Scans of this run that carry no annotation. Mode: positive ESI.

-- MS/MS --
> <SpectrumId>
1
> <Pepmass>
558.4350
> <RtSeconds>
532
peak 558.4396 100, peak 315.1740 12, peak 313.1773 8, peak 555.3807 7, peak 556.3981 7, peak 226.9554 6,
peak 316.1692 4, peak 555.3425 4, peak 314.1932 4, peak 199.1343 3, peak 161.0973 3, peak 315.1064 3,
peak 499.3936 3, peak 216.9277 2

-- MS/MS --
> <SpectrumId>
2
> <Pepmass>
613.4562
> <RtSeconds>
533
peak 613.4582 100, peak 611.4500 9, peak 610.4860 6, peak 610.4466 6, peak 275.1686 3, peak 215.1839 3,
peak 200.9516 3, peak 611.3824 3, peak 553.3874 2, peak 216.9112 2, peak 313.1694 2, peak 261.1524 2,
peak 605.4388 2, peak 164.1348 2

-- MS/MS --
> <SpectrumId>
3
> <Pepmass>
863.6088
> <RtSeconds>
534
peak 591.4388 100, peak 863.6204 98, peak 861.6196 80, peak 397.3068 60, peak 859.6239 37, peak 592.4387 34,
peak 860.6150 34, peak 649.4789 31, peak 633.4341 21, peak 255.2126 21, peak 591.3679 18, peak 398.3175 16,
peak 593.4563 15, peak 650.4807 12

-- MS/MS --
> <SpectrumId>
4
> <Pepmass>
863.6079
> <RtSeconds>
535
peak 861.6162 100, peak 591.4365 96, peak 397.3100 59, peak 860.6292 44, peak 592.4452 36, peak 859.6207 34,
peak 255.2111 27, peak 633.4494 18, peak 649.4719 18, peak 592.3961 15, peak 226.9504 12, peak 845.6040 12,
peak 249.1489 11, peak 650.4686 11

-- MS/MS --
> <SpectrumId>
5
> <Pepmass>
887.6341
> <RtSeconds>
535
peak 887.6318 100, peak 885.6564 44, peak 884.6481 26, peak 883.6279 17, peak 884.5512 10, peak 437.3000 5,
peak 869.5753 5, peak 291.1503 5, peak 201.1669 4, peak 866.5908 4, peak 225.1156 4, peak 868.6304 4,
peak 718.5432 4, peak 871.6277 4

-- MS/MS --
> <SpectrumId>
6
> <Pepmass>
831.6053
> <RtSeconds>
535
peak 831.6071 100, peak 829.5992 72, peak 827.5951 28, peak 828.6066 21, peak 813.5899 8, peak 829.3873 6,
peak 673.5055 6, peak 811.6276 5, peak 812.6100 5, peak 809.5740 4, peak 827.5065 4, peak 674.5224 4,
peak 811.5698 4, peak 573.4105 4

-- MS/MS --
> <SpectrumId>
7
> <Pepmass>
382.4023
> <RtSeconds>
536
peak 382.4036 100, peak 312.3223 36, peak 313.3248 8, peak 102.0920 3, peak 312.2549 2, peak 172.1698 2,
peak 158.1566 1, peak 147.1193 1, peak 156.1386 1, peak 200.1984 1, peak 120.9869 1, peak 110.0985 1,
peak 228.2440 1, peak 100.0525 1

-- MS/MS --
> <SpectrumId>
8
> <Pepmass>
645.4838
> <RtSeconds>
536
peak 645.4836 100, peak 643.5089 11, peak 643.4853 10, peak 642.4943 3, peak 585.4588 2, peak 586.4753 2,
peak 557.4697 2, peak 250.1593 2, peak 643.3425 2, peak 613.4465 2, peak 282.1356 1, peak 613.3558 1,
peak 196.1319 1, peak 642.4479 1

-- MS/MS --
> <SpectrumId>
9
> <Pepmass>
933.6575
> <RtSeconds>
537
peak 933.6625 100, peak 931.6568 61, peak 930.6760 24, peak 930.6320 15, peak 929.6326 13, peak 915.6261 8,
peak 916.6526 7, peak 291.1603 7, peak 226.9475 6, peak 759.5534 6, peak 817.5831 5, peak 715.5283 5,
peak 913.6575 5, peak 591.4246 4

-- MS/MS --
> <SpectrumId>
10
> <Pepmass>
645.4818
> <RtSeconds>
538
peak 645.4843 100, peak 643.4916 8, peak 250.1582 5, peak 282.1390 4, peak 613.4631 3, peak 642.4194 2,
peak 318.2232 2, peak 249.1442 2, peak 123.0408 1, peak 642.5019 1, peak 214.0838 1, peak 643.3972 1,
peak 162.1068 1, peak 386.2579 1

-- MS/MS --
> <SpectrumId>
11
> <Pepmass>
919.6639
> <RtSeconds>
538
peak 919.6658 100, peak 917.6632 28, peak 916.6633 14, peak 915.6418 12, peak 660.5073 6, peak 469.3336 5,
peak 899.6486 3, peak 225.1104 3, peak 226.9484 3, peak 917.4155 3, peak 900.6161 3, peak 233.1371 3,
peak 470.3360 3, peak 473.2974 3

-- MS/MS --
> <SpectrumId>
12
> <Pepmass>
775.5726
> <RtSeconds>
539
peak 775.5786 100, peak 773.5634 64, peak 772.5698 19, peak 771.5837 12, peak 184.0742 10, peak 771.5469 9,
peak 663.4944 8, peak 772.4747 7, peak 759.5224 6, peak 758.5347 6, peak 233.1565 6, peak 725.5870 5,
peak 755.5823 5, peak 727.5537 5

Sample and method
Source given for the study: animalia
Acquired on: maXis
Preparation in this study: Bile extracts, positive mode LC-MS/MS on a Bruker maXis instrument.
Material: bile
Method: positive mode LC-MS/MS, maXis
Study: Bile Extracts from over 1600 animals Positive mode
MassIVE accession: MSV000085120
